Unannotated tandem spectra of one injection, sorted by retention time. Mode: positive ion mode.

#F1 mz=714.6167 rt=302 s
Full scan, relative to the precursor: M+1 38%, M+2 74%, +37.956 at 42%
'94.933' '25'
'176.875' '50'
'177.878' '21'
'184.084' '21'
'247.109' '21'
'276.011' '21'
'314.779' '25'
'448.678' '25'
'452.699' '25'
'454.698' '25'
'508.653' '25'
'510.664' '75'
'528.641' '50'
'530.610' '25'
'552.688' '25'
'554.629' '25'
'590.609' '100'
'608.636' '50'

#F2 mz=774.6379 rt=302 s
'136.940' '10'
'176.873' '22'
'180.871' '10'
'219.170' '10'
'272.092' '10'
'323.358' '10'
'330.828' '10'
'363.206' '10'
'454.701' '11'
'510.658' '22'
'550.649' '22'
'552.669' '22'
'554.656' '11'
'570.675' '11'
'590.599' '45'
'606.624' '100'
'608.640' '22'
'715.201' '11'

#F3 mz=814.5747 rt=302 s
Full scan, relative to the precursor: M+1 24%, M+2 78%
'176.873' '14'
'452.735' '14'
'508.675' '14'
'512.797' '28'
'514.756' '28'
'550.728' '14'
'552.655' '28'
'584.583' '14'
'586.583' '14'
'590.595' '28'
'592.598' '70'
'594.663' '14'
'606.624' '28'
'610.632' '28'
'646.572' '100'
'648.575' '28'
'690.579' '56'
'708.602' '28'

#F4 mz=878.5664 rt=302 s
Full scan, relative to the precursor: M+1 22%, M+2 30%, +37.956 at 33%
'136.940' '7'
'176.879' '15'
'178.877' '7'
'428.229' '6'
'505.093' '6'
'584.583' '7'
'590.613' '7'
'592.595' '22'
'594.588' '7'
'610.600' '7'
'646.590' '22'
'648.567' '100'
'650.555' '22'
'661.573' '7'
'662.571' '7'
'692.560' '29'
'694.573' '7'
'814.391' '7'

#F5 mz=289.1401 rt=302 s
'40.965' '33'
'59.067' '33'
'60.083' '33'
'85.031' '100'
'91.055' '29'
'98.976' '33'
'100.075' '33'
'105.073' '29'
'108.013' '29'
'111.056' '29'
'112.039' '29'
'114.092' '29'
'115.086' '29'
'118.089' '67'
'119.995' '29'
'128.085' '33'
'157.043' '33'
'169.071' '33'

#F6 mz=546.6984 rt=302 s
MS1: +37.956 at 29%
'129.103' '43'
'172.127' '43'
'176.875' '50'
'177.968' '43'
'178.877' '100'
'180.865' '43'
'184.071' '43'
'210.147' '43'
'229.085' '43'
'254.099' '43'
'277.955' '43'
'292.005' '43'
'349.203' '43'
'354.242' '43'
'365.164' '43'
'375.126' '43'
'379.130' '50'
'483.315' '100'

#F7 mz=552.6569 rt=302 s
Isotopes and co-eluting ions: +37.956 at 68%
'157.041' '29'
'176.879' '100'
'188.031' '29'
'222.084' '29'
'227.088' '29'
'244.132' '29'
'246.019' '29'
'256.945' '29'
'259.123' '29'
'266.862' '29'
'281.037' '29'
'284.864' '29'
'297.128' '29'
'316.794' '33'
'340.031' '29'
'452.705' '33'
'454.699' '33'
'547.166' '33'

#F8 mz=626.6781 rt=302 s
'94.933' '43'
'99.950' '43'
'153.088' '43'
'167.090' '43'
'176.879' '50'
'187.111' '43'
'207.013' '43'
'222.086' '43'
'223.080' '100'
'266.016' '43'
'295.108' '43'
'296.116' '43'
'302.178' '43'
'327.127' '43'
'336.037' '43'
'354.134' '43'
'368.785' '43'
'440.718' '100'

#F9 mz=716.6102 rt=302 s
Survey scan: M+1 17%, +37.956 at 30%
'101.065' '4'
'176.879' '14'
'178.871' '4'
'307.145' '5'
'314.779' '5'
'370.749' '5'
'372.760' '5'
'414.790' '5'
'452.693' '100'
'454.714' '5'
'470.734' '9'
'496.722' '5'
'514.686' '5'
'534.691' '5'
'550.735' '5'
'592.595' '9'
'638.373' '5'
'672.257' '5'

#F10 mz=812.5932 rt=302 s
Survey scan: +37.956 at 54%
'361.799' '29'
'389.798' '29'
'395.353' '29'
'396.796' '33'
'452.804' '29'
'457.700' '29'
'469.245' '29'
'472.764' '29'
'510.655' '29'
'512.651' '29'
'590.620' '33'
'608.644' '67'
'626.580' '33'
'646.572' '33'
'688.565' '100'
'706.617' '33'
'716.269' '33'
'794.187' '33'

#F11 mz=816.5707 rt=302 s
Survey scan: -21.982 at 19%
'120.090' '43'
'171.114' '43'
'176.875' '100'
'267.085' '43'
'305.961' '43'
'334.874' '43'
'413.238' '43'
'416.799' '43'
'436.718' '43'
'474.792' '43'
'488.696' '43'
'490.144' '43'
'552.662' '50'
'586.576' '100'
'648.571' '100'
'692.586' '50'
'812.244' '50'
'812.392' '100'

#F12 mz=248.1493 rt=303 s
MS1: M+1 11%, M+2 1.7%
'43.020' '4'
'58.066' '1'
'60.083' '6'
'85.031' '100'
'87.047' '3'
'103.041' '10'
'118.087' '2'
'127.034' '1'
'130.050' '2'
'144.103' '4'
'241.157' '2'
'248.149' '2'

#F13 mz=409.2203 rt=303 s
'73.051' '1'
'128.042' '1'
'135.093' '1'
'170.085' '2'
'171.116' '2'
'175.087' '1'
'177.049' '1'
'180.065' '2'
'204.066' '1'
'207.029' '1'
'222.053' '2'
'265.015' '2'
'265.132' '1'
'281.047' '3'
'297.132' '1'
'365.172' '1'
'391.159' '1'
'409.217' '100'

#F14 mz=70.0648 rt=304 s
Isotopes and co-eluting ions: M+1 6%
'41.043' '100'
'43.059' '33'
'56.055' '29'
'68.057' '67'

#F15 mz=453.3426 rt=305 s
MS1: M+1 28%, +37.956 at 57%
'100.117' '2'
'182.158' '1'
'209.164' '5'
'210.147' '9'
'226.193' '2'
'227.179' '1'
'228.165' '1'
'323.184' '1'
'326.286' '2'
'335.254' '1'
'336.223' '5'
'343.302' '1'
'417.327' '2'
'433.991' '1'
'435.327' '33'
'453.339' '100'

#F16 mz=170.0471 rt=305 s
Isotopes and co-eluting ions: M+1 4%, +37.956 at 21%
'41.040' '2'
'42.036' '2'
'43.056' '2'
'44.051' '2'
'57.047' '1'
'58.068' '100'
'60.049' '2'
'61.055' '12'
'64.971' '1'
'70.031' '3'
'71.076' '3'
'93.057' '2'
'97.042' '2'
'100.073' '1'
'108.999' '2'
'124.073' '2'
'152.040' '5'
'153.045' '6'

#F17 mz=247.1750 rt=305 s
'57.070' '1'
'58.068' '4'
'59.081' '3'
'60.056' '3'
'70.065' '18'
'71.050' '3'
'85.030' '3'
'86.059' '3'
'87.045' '1'
'88.083' '1'
'100.080' '3'
'102.083' '3'
'112.088' '21'
'118.089' '100'
'130.097' '18'
'157.041' '5'
'186.142' '3'
'189.127' '3'

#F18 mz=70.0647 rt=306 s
'41.040' '100'
'42.035' '33'
'43.059' '67'
'44.053' '29'
'45.389' '29'
'53.019' '29'
'68.053' '67'

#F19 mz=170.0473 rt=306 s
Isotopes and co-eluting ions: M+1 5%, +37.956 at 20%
'41.043' '1'
'42.035' '2'
'43.056' '2'
'44.053' '1'
'45.034' '1'
'58.068' '100'
'60.047' '1'
'61.053' '3'
'70.031' '4'
'71.075' '4'
'97.066' '2'
'108.999' '1'
'127.063' '1'
'135.066' '1'
'152.038' '4'
'153.050' '1'
'170.050' '2'

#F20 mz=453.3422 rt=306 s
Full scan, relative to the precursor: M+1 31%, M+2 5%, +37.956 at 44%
'100.115' '8'
'128.074' '1'
'133.090' '1'
'182.156' '1'
'209.164' '11'
'210.149' '7'
'211.175' '1'
'226.191' '5'
'227.181' '1'
'228.161' '2'
'308.271' '1'
'326.274' '3'
'335.239' '2'
'336.225' '7'
'337.208' '1'
'417.325' '2'
'435.328' '38'
'453.340' '100'

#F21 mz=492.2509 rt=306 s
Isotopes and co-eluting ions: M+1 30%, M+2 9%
'100.115' '2'
'118.092' '1'
'128.041' '2'
'141.049' '2'
'151.078' '1'
'182.156' '2'
'209.166' '2'
'210.149' '3'
'226.195' '2'
'236.149' '2'
'291.201' '2'
'336.228' '2'
'418.224' '2'
'435.328' '14'
'448.250' '3'
'453.334' '30'
'456.207' '2'
'492.244' '100'

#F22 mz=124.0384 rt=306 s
'42.036' '100'
'44.053' '1'
'70.068' '6'
'78.035' '5'
'80.052' '6'
'124.041' '2'

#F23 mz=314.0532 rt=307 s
'56.052' '7'
'73.049' '4'
'81.072' '3'
'85.033' '3'
'99.048' '3'
'100.113' '4'
'111.047' '3'
'114.092' '42'
'120.010' '15'
'128.076' '4'
'138.021' '52'
'170.156' '5'
'171.113' '4'
'207.034' '5'
'248.986' '7'
'265.018' '16'
'281.049' '100'
'299.064' '4'

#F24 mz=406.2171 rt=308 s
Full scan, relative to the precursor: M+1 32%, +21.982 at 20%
'42.037' '6'
'72.084' '100'
'81.048' '3'
'118.086' '3'
'121.073' '3'
'126.059' '3'
'138.028' '3'
'139.032' '6'
'149.093' '3'
'170.151' '3'
'171.100' '3'
'196.109' '3'
'236.151' '6'
'248.989' '3'
'261.168' '3'
'281.052' '45'
'303.122' '10'
'388.233' '10'

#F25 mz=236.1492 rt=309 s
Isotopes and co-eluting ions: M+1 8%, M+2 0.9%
'41.042' '1'
'45.036' '10'
'57.036' '34'
'58.068' '65'
'59.076' '23'
'60.083' '17'
'73.031' '3'
'75.047' '14'
'85.030' '5'
'87.047' '20'
'93.056' '1'
'101.060' '1'
'103.041' '2'
'105.056' '2'
'131.072' '3'
'144.103' '2'
'236.149' '100'

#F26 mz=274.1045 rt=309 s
'58.066' '2'
'128.074' '2'
'140.041' '4'
'152.037' '6'
'157.048' '1'
'166.055' '3'
'187.036' '100'
'215.031' '1'
'256.085' '2'

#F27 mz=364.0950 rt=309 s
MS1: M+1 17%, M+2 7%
'70.067' '3'
'84.083' '1'
'85.029' '1'
'86.009' '1'
'91.056' '1'
'112.088' '10'
'114.030' '1'
'127.034' '100'
'128.039' '5'
'129.118' '3'
'139.034' '1'
'182.158' '1'
'196.137' '3'
'201.062' '3'
'202.071' '1'
'210.147' '3'
'236.149' '20'
'346.146' '2'

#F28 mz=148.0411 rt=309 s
'42.039' '3'
'43.025' '4'
'44.053' '6'
'44.986' '3'
'46.999' '17'
'55.019' '1'
'56.051' '1'
'57.076' '1'
'58.068' '54'
'59.078' '25'
'60.086' '20'
'61.016' '1'
'70.071' '8'
'74.009' '100'
'88.025' '16'
'102.096' '56'
'120.015' '3'
'130.091' '3'

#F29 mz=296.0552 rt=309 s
'46.070' '7'
'57.071' '3'
'59.051' '17'
'70.068' '3'
'72.081' '3'
'87.048' '7'
'118.091' '3'
'123.087' '3'
'132.087' '3'
'146.953' '10'
'149.026' '26'
'150.118' '7'
'187.038' '86'
'188.068' '7'
'192.004' '10'
'237.150' '26'
'238.160' '7'
'296.051' '100'

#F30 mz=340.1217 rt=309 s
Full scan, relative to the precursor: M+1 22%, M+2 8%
'58.067' '12'
'59.076' '2'
'60.082' '2'
'114.093' '1'
'122.993' '2'
'127.058' '1'
'177.006' '1'
'179.020' '6'
'209.168' '1'
'244.134' '100'
'322.109' '34'

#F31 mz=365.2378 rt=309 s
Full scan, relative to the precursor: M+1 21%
'58.070' '1'
'70.068' '5'
'112.089' '2'
'127.036' '2'
'128.033' '2'
'129.115' '1'
'130.099' '5'
'236.149' '100'
'237.154' '2'
'244.134' '5'
'322.104' '2'

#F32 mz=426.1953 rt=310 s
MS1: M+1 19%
'72.085' '2'
'86.063' '2'
'97.029' '2'
'100.075' '4'
'101.060' '7'
'102.056' '4'
'112.092' '4'
'124.076' '2'
'130.099' '7'
'154.088' '7'
'172.099' '57'
'202.067' '4'
'236.151' '55'
'237.152' '4'
'244.117' '7'
'262.125' '62'
'408.181' '9'
'426.193' '100'

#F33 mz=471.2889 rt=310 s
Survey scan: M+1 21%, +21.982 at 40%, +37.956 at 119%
'236.149' '100'
'454.343' '1'

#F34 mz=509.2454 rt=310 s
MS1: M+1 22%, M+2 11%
'187.038' '8'
'215.034' '2'
'236.149' '11'
'274.106' '100'

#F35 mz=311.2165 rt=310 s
'58.067' '1'
'236.149' '100'

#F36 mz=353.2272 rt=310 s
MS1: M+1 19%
'60.083' '1'
'118.089' '7'
'236.149' '100'

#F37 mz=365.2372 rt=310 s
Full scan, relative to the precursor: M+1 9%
'70.069' '3'
'112.089' '5'
'118.091' '1'
'127.033' '4'
'128.033' '1'
'130.099' '6'
'236.151' '100'
'237.159' '2'

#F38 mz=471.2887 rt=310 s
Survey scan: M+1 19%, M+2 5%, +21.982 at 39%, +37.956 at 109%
'236.149' '100'

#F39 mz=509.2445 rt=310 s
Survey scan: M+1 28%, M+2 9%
'187.040' '6'
'215.034' '2'
'236.151' '7'
'274.106' '100'

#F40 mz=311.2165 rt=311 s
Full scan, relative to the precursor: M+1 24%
'58.068' '1'
'87.044' '1'
'236.149' '100'

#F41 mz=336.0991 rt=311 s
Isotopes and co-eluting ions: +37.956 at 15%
'76.079' '2'
'87.045' '1'
'89.059' '1'
'91.056' '1'
'127.033' '20'
'128.045' '3'
'139.034' '1'
'141.051' '3'
'155.052' '3'
'201.056' '3'
'202.063' '1'
'236.149' '100'
'237.150' '1'
'244.136' '1'
'246.099' '3'
'290.092' '1'
'336.097' '1'

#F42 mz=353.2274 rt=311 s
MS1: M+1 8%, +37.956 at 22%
'118.089' '13'
'236.149' '100'

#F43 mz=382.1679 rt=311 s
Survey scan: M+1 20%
'59.075' '2'
'87.052' '3'
'115.076' '3'
'118.087' '5'
'122.992' '3'
'127.033' '2'
'173.048' '2'
'227.054' '2'
'236.147' '28'
'243.143' '2'
'244.136' '100'
'262.141' '2'
'346.146' '35'
'364.150' '4'

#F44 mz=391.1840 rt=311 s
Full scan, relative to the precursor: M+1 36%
'76.080' '7'
'86.096' '3'
'112.058' '7'
'149.028' '18'
'156.044' '53'
'163.018' '3'
'167.042' '3'
'171.050' '3'
'187.036' '44'
'211.161' '3'
'214.128' '3'
'215.025' '7'
'235.036' '10'
'236.147' '17'
'237.150' '10'
'244.132' '23'
'274.105' '100'
'346.141' '13'

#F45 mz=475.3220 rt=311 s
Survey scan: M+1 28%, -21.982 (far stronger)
'86.100' '2'
'118.091' '5'
'171.039' '5'
'172.072' '2'
'184.094' '2'
'187.031' '2'
'215.135' '5'
'216.100' '2'
'236.151' '2'
'237.154' '2'
'239.145' '2'
'244.136' '5'
'249.159' '2'
'261.143' '2'
'274.108' '5'
'344.146' '2'
'391.054' '2'
'475.325' '100'

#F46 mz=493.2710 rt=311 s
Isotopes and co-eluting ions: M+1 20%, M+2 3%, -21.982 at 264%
'155.068' '4'
'171.063' '10'
'236.151' '2'
'258.134' '100'
'475.322' '2'

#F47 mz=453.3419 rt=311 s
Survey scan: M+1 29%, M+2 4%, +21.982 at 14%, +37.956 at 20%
'100.113' '4'
'182.153' '1'
'209.164' '9'
'210.151' '9'
'226.193' '4'
'227.179' '1'
'228.159' '1'
'326.277' '4'
'335.244' '1'
'336.225' '7'
'343.307' '1'
'417.322' '1'
'435.328' '37'
'453.337' '100'

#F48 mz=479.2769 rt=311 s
'86.096' '3'
'118.091' '6'
'179.061' '3'
'184.077' '5'
'209.166' '5'
'236.151' '100'
'243.138' '6'
'244.132' '65'
'250.172' '5'
'307.133' '6'
'336.225' '8'
'348.212' '5'
'376.219' '5'
'392.205' '8'
'420.200' '26'
'435.334' '26'
'453.337' '65'
'479.280' '48'

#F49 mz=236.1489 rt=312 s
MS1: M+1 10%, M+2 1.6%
'41.042' '1'
'45.036' '10'
'57.036' '28'
'58.068' '68'
'59.076' '24'
'60.083' '18'
'73.031' '3'
'75.047' '12'
'85.031' '5'
'87.047' '17'
'93.056' '1'
'103.041' '1'
'105.056' '2'
'131.072' '4'
'144.101' '2'
'159.066' '1'
'162.115' '1'
'236.149' '100'

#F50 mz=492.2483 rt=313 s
'98.061' '2'
'110.062' '2'
'114.096' '2'
'128.071' '2'
'140.071' '2'
'182.151' '2'
'183.157' '2'
'202.063' '3'
'203.080' '2'
'210.149' '16'
'228.161' '3'
'263.100' '3'
'418.215' '3'
'424.165' '3'
'448.247' '3'
'456.196' '23'
'474.199' '15'
'492.244' '100'

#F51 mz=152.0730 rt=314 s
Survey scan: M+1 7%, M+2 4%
'58.069' '100'
'59.078' '65'
'71.078' '1'
'86.100' '4'
'107.078' '3'

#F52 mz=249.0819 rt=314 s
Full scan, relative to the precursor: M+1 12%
'41.043' '5'
'43.020' '4'
'45.035' '2'
'55.056' '61'
'59.052' '2'
'69.071' '64'
'73.066' '2'
'83.089' '48'
'84.080' '2'
'85.031' '2'
'87.082' '5'
'90.918' '2'
'91.056' '2'
'93.071' '4'
'102.954' '7'
'104.971' '21'
'121.001' '100'
'242.156' '5'

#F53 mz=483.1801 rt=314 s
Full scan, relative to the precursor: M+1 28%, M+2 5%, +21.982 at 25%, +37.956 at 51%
'82.066' '5'
'106.051' '5'
'110.062' '32'
'125.072' '8'
'127.088' '4'
'128.072' '5'
'151.090' '5'
'152.071' '17'
'169.102' '8'
'197.096' '12'
'210.155' '4'
'213.091' '19'
'215.100' '32'
'216.084' '7'
'239.106' '5'
'257.112' '100'
'275.121' '59'
'465.178' '7'

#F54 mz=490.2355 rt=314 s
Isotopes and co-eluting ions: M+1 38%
'110.065' '1'
'133.100' '1'
'141.049' '1'
'152.076' '1'
'169.104' '1'
'181.077' '1'
'195.097' '1'
'198.076' '1'
'202.069' '1'
'215.110' '1'
'257.112' '2'
'275.128' '3'
'289.136' '1'
'350.152' '1'
'416.212' '2'
'445.229' '1'
'446.244' '3'
'490.232' '100'

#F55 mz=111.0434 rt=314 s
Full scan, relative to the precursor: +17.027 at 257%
'41.043' '25'
'42.037' '12'
'43.020' '12'
'53.045' '12'
'54.000' '11'
'55.060' '100'
'55.953' '11'
'65.047' '25'
'66.037' '11'
'70.031' '11'
'81.049' '11'
'82.058' '25'
'83.053' '12'
'84.066' '11'
'85.997' '11'
'93.034' '12'
'95.065' '11'
'96.075' '11'

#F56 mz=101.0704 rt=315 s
'41.044' '33'
'42.037' '100'
'43.022' '33'
'44.022' '33'
'45.037' '67'
'55.057' '29'
'56.051' '29'
'58.032' '67'
'59.062' '67'
'65.970' '67'
'71.038' '29'
'81.067' '29'
'81.964' '29'
'83.001' '29'
'99.080' '29'

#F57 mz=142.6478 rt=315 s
'42.036' '6'
'44.052' '3'
'56.052' '14'
'68.052' '100'
'83.063' '1'
'97.078' '75'
'98.086' '2'
'101.073' '1'

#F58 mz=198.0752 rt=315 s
'43.058' '1'
'56.051' '15'
'58.066' '2'
'68.052' '68'
'71.088' '2'
'73.079' '1'
'83.063' '2'
'94.029' '7'
'97.078' '100'
'98.089' '2'
'101.075' '1'
'122.024' '3'
'125.083' '2'
'136.043' '2'
'143.083' '7'
'154.051' '3'
'170.158' '2'
'180.106' '2'

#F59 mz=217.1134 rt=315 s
'41.042' '3'
'45.035' '3'
'55.055' '4'
'56.053' '3'
'57.072' '3'
'70.067' '100'
'71.087' '3'
'72.083' '4'
'82.067' '4'
'83.050' '6'
'98.100' '3'
'98.976' '3'
'100.080' '3'
'101.063' '3'
'110.062' '4'
'111.046' '12'
'144.030' '4'
'172.164' '7'

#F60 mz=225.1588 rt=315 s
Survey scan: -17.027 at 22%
'41.042' '20'
'55.039' '20'
'59.054' '20'
'60.086' '40'
'61.045' '20'
'70.068' '80'
'72.047' '20'
'81.050' '20'
'82.066' '20'
'83.055' '40'
'85.029' '40'
'86.031' '20'
'87.049' '20'
'96.079' '80'
'101.008' '40'
'110.087' '100'
'148.064' '40'
'209.042' '40'

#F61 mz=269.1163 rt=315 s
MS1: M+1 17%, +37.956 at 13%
'60.064' '8'
'69.034' '4'
'70.067' '4'
'72.049' '4'
'85.034' '8'
'97.080' '12'
'99.050' '4'
'101.075' '8'
'110.069' '12'
'126.023' '16'
'127.099' '41'
'137.044' '12'
'143.083' '50'
'166.160' '8'
'192.037' '8'
'194.050' '8'
'210.045' '100'
'225.192' '12'

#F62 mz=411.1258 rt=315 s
'40.963' '50'
'44.050' '43'
'45.036' '43'
'55.057' '43'
'110.071' '100'
'118.084' '100'
'127.041' '50'
'143.086' '100'
'157.043' '50'
'166.089' '50'
'210.043' '50'
'251.146' '50'
'294.170' '50'
'322.167' '50'
'333.158' '50'
'367.189' '50'
'393.144' '50'
'394.147' '50'

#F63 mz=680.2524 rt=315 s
'77.062' '33'
'103.039' '67'
'112.052' '100'
'133.090' '33'
'191.088' '33'
'204.078' '33'
'228.127' '67'
'239.095' '33'
'434.112' '33'
'437.183' '33'
'455.203' '33'
'469.281' '33'
'478.311' '29'
'487.302' '29'
'532.221' '100'
'607.362' '33'
'621.178' '33'
'663.455' '33'

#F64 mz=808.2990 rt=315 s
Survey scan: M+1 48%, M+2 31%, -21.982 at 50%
'490.173' '16'
'563.271' '18'
'582.367' '18'
'644.334' '16'
'652.288' '16'
'656.926' '16'
'662.282' '16'
'667.086' '16'
'679.824' '16'
'680.246' '100'
'680.521' '18'
'683.207' '16'
'686.476' '16'
'687.950' '16'
'689.753' '16'
'697.310' '16'
'700.840' '16'
'790.240' '37'

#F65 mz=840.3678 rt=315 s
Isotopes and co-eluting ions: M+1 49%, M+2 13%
'111.044' '32'
'129.056' '16'
'143.076' '16'
'159.066' '16'
'161.082' '76'
'177.083' '16'
'237.079' '40'
'239.091' '24'
'269.096' '32'
'271.119' '32'
'287.113' '100'
'293.123' '32'
'307.142' '72'
'323.124' '40'
'337.146' '80'
'429.163' '24'
'447.191' '24'
'808.288' '45'

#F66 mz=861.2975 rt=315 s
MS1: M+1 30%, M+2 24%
'237.083' '100'
'287.101' '100'
'293.118' '100'
'840.415' '100'
'858.641' '100'

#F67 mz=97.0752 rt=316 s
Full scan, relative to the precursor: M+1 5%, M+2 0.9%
'41.043' '17'
'41.916' '7'
'42.038' '57'
'43.043' '7'
'53.064' '7'
'55.059' '7'
'60.991' '7'
'67.060' '7'
'68.054' '100'
'77.044' '7'
'78.991' '7'
'81.050' '7'
'82.054' '7'

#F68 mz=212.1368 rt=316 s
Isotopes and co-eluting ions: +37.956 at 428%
'56.052' '10'
'68.052' '100'
'83.062' '1'
'97.078' '86'
'98.086' '2'
'101.073' '2'
'111.056' '3'
'143.083' '5'

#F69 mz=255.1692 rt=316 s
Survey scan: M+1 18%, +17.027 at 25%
'109.076' '2'
'110.084' '4'
'123.092' '2'
'138.058' '1'
'193.172' '14'
'195.148' '100'
'255.169' '33'

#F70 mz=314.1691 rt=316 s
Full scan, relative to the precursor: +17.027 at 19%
'70.067' '3'
'73.049' '3'
'82.068' '5'
'97.067' '3'
'98.100' '3'
'100.113' '5'
'111.046' '3'
'117.136' '3'
'124.077' '3'
'128.072' '3'
'182.084' '13'
'193.169' '5'
'195.148' '27'
'255.173' '7'
'256.119' '7'
'265.013' '23'
'281.049' '100'
'299.066' '9'

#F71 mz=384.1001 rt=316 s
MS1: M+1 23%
'59.051' '1'
'69.033' '1'
'97.030' '1'
'99.060' '1'
'100.116' '2'
'102.955' '1'
'112.089' '1'
'117.091' '2'
'119.995' '17'
'121.005' '2'
'150.076' '2'
'169.096' '2'
'175.011' '25'
'176.018' '34'
'235.030' '100'
'240.122' '2'
'264.110' '2'
'281.054' '5'

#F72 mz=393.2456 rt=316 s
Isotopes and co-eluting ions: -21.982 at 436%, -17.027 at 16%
'112.086' '20'
'118.094' '20'
'119.992' '40'
'128.077' '20'
'143.079' '60'
'167.078' '40'
'175.015' '40'
'176.020' '80'
'235.032' '100'
'237.011' '20'
'249.159' '40'
'265.125' '20'
'276.175' '20'
'288.097' '20'
'295.118' '20'
'349.201' '20'
'375.195' '40'
'384.102' '20'

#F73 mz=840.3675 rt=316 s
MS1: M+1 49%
'85.030' '41'
'111.046' '41'
'112.048' '31'
'161.084' '100'
'177.077' '31'
'215.091' '21'
'237.076' '31'
'239.086' '31'
'271.115' '41'
'287.108' '51'
'293.123' '51'
'307.135' '56'
'323.149' '31'
'337.146' '83'
'429.181' '31'
'447.176' '51'
'483.198' '31'
'532.244' '41'

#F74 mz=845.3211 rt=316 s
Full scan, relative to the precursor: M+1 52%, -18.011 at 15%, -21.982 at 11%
'161.087' '50'
'269.094' '50'
'271.126' '50'
'287.096' '50'
'307.132' '100'
'323.137' '50'
'337.151' '100'
'365.111' '50'
'397.152' '50'
'469.160' '50'
'483.195' '50'
'700.929' '43'
'781.267' '100'
'810.175' '50'
'840.199' '50'
'840.375' '50'
'840.827' '50'
'842.951' '50'

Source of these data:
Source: Haliotis discus hannai
Instrument: ABI Sciex 5600 TripleTOF
Study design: Juvenile Pacific abalone were acclimated at 10 °C or 30 °C for 62 days, then exposed to acute 31 °C heat stress. Hepatopancreas metabolomes were compared before and after heat exposure to study metabolic adaptation to heat.
Acclimation: 30 °C for 62 days
Material: hepatopancreas
Method: positive ion mode, HILIC
Treatment: 31 °C acute heat for 3 hours
Sample: chromatography: HILIC; Acquity UPLC BEH Amide (100 x 2.1mm, 1.7µm)
Project: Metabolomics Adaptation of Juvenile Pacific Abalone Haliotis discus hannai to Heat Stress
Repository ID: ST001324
